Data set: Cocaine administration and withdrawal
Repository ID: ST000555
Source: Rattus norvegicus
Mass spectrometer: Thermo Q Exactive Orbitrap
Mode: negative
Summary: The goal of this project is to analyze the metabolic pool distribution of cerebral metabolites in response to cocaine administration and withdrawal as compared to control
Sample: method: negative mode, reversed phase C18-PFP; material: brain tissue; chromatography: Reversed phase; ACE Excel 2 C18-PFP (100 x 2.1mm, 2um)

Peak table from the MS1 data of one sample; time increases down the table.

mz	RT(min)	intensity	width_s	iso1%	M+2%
589.5	5.76	5.4e3	3	-	-
336.4	5.77	4.2e4	4	36	-
853.3	5.77	3.2e4	5	-	-
904.2	5.77	2.1e4	2	75	-
496.4	5.77	2.0e4	2	52	-
888.6	5.77	2.0e4	2	-	-
785.2	5.77	2.0e4	4	-	-
725.5	5.77	1.9e4	2	-	-
921.6	5.77	1.2e4	7	-	-
903.1	5.77	1.2e4	2	-	-
743.6	5.77	9.7e3	2	-	-
686.6	5.77	8.3e3	8	-	-
819.3	5.77	7.9e3	2	-	-
797.7	5.77	7.7e3	5	-	-
670.3	5.77	7.5e3	7	-	-
913.6	5.77	7.4e3	4	-	-
716.5	5.77	7.4e3	8	-	-
351.1	5.78	2.8e4	2	-	-
498.6	5.78	9.4e3	3	-	-
901.9	5.78	8.5e3	2	-	-
965.9	5.78	8.2e3	7	53	-
642.5	5.78	8.0e3	3	-	-
356.3	5.78	7.8e3	7	-	-
757.7	5.78	5.8e3	4	-	-
394.3	5.78	2.5e4	2	-	-
323.4	5.78	2.1e4	3	-	-
852.5	5.78	1.6e4	2	-	-
554.4	5.78	1.3e4	4	-	-
634.7	5.78	1.1e4	5	-	-
550.2	5.78	1.1e4	2	-	-
986.4	5.78	1.1e4	3	-	-
758.7	5.78	1.0e4	6	-	-
939.3	5.78	9.8e3	2	-	-
436.3	5.78	6.9e3	3	-	-
699.4	5.78	6.2e3	2	-	-
542.4	5.78	6.0e3	4	-	-
997.2	5.78	5.7e3	4	-	-
755.4	5.78	5.5e3	3	-	-
816.0	5.79	3.9e4	3	-	-
492.4	5.79	3.4e4	2	40	-
